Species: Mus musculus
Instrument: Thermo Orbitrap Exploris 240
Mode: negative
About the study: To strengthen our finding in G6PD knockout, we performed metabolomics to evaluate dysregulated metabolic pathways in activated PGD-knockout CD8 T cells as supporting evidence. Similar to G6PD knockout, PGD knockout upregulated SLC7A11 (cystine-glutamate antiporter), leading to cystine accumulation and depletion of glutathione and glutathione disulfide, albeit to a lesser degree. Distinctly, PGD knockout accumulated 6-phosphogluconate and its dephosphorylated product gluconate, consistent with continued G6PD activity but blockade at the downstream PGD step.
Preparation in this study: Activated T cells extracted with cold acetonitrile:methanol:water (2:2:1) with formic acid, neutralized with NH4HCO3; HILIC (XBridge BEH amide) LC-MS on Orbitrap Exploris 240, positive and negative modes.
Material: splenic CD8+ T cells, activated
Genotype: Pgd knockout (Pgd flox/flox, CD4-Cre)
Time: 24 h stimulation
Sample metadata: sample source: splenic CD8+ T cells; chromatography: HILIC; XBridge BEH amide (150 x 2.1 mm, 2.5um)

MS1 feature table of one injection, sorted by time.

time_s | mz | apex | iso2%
930 | 329.988 | 4.6e5 | -
930 | 265.075 | 4.2e5 | -
930 | 610.936 | 2.8e5 | -
930 | 451.983 | 2.3e5 | -
930 | 569.934 | 2.0e5 | -
930 | 602.977 | 1.5e5 | -
930 | 517.955 | 1.3e5 | -
930 | 589.931 | 1.1e5 | -
930 | 314.969 | 1.0e5 | -
930 | 611.436 | 8.7e4 | -
930 | 942.942 | 7.9e4 | -
930 | 411.004 | 5.7e4 | -
931 | 141.008 | 2.4e5 | -
931 | 599.959 | 2.1e5 | -
931 | 671.934 | 1.5e5 | -
931 | 345.028 | 1.1e5 | -
931 | 708.942 | 6.6e4 | -
932 | 223.014 | 4.2e5 | -
932 | 567.006 | 3.3e5 | -
932 | 676.965 | 2.0e5 | -
932 | 826.916 | 1.9e5 | -
932 | 100.010 | 1.9e5 | -
932 | 649.010 | 1.6e5 | -
932 | 345.001 | 1.5e5 | -
932 | 221.031 | 1.2e5 | -
932 | 267.091 | 9.0e4 | -
932 | 551.976 | 8.7e4 | -
932 | 620.968 | 5.9e4 | -
932 | 720.951 | 6.1e5 | -
932 | 485.003 | 5.1e5 | -
932 | 618.951 | 4.3e5 | -
932 | 517.452 | 1.5e5 | -
932 | 122.022 | 1.4e5 | -
932 | 305.004 | 8.3e4 | -
933 | 525.468 | 2.0e5 | -
933 | 717.967 | 1.1e5 | -
933 | 674.980 | 9.6e4 | -
933 | 787.423 | 6.4e4 | -
934 | 524.967 | 6.7e5 | -
934 | 305.011 | 4.4e5 | -
934 | 483.965 | 4.4e5 | -
934 | 686.961 | 1.0e5 | -
934 | 141.053 | 5.4e4 | -
935 | 227.694 | 7.1e5 | -
935 | 554.490 | 3.2e5 | -
935 | 577.950 | 3.1e5 | -
935 | 607.973 | 1.8e5 | -
935 | 428.013 | 1.5e5 | -
935 | 794.938 | 1.4e5 | -
935 | 140.993 | 1.1e5 | -
935 | 140.973 | 8.8e4 | -
935 | 616.452 | 7.8e4 | -
935 | 241.030 | 7.4e4 | -
936 | 141.024 | 4.2e5 | -
936 | 599.456 | 3.2e5 | -
936 | 576.973 | 2.3e5 | -
936 | 141.001 | 1.4e5 | -
936 | 224.015 | 1.4e5 | -
936 | 729.948 | 1.3e5 | -
936 | 745.920 | 1.2e5 | -
936 | 561.976 | 1.1e5 | -
936 | 758.968 | 1.0e5 | -
936 | 746.988 | 9.7e4 | -
936 | 590.942 | 9.6e4 | -
936 | 768.965 | 8.1e4 | -
937 | 305.008 | 2.2e5 | -
937 | 722.950 | 1.3e5 | -
937 | 478.974 | 1.3e5 | -
937 | 116.973 | 1.2e5 | -
937 | 864.962 | 9.0e4 | -
937 | 513.988 | 8.3e4 | -
937 | 918.981 | 6.2e4 | -
938 | 141.005 | 1.8e5 | -
938 | 141.006 | 1.7e5 | -
938 | 533.950 | 1.6e5 | -
938 | 673.029 | 1.6e5 | -
938 | 471.985 | 1.4e5 | -
938 | 836.977 | 1.4e5 | -
938 | 799.047 | 1.3e5 | -
938 | 586.482 | 1.3e5 | -
938 | 652.438 | 1.3e5 | -
938 | 141.047 | 1.2e5 | -
938 | 764.941 | 1.2e5 | -
938 | 140.995 | 1.1e5 | -
938 | 563.956 | 1.1e5 | -
938 | 141.058 | 9.5e4 | -
938 | 928.972 | 9.3e4 | -
938 | 756.983 | 9.2e4 | -
938 | 140.979 | 9.0e4 | -
938 | 824.962 | 7.6e4 | -
938 | 634.479 | 5.9e4 | -
939 | 595.492 | 3.7e5 | -
939 | 306.019 | 2.9e5 | -
939 | 857.446 | 1.7e5 | -
939 | 942.999 | 1.4e5 | -
939 | 783.460 | 7.3e4 | -
940 | 388.021 | 5.5e5 | -
940 | 387.012 | 5.3e5 | -
940 | 534.493 | 2.5e5 | -
940 | 753.937 | 1.6e5 | -
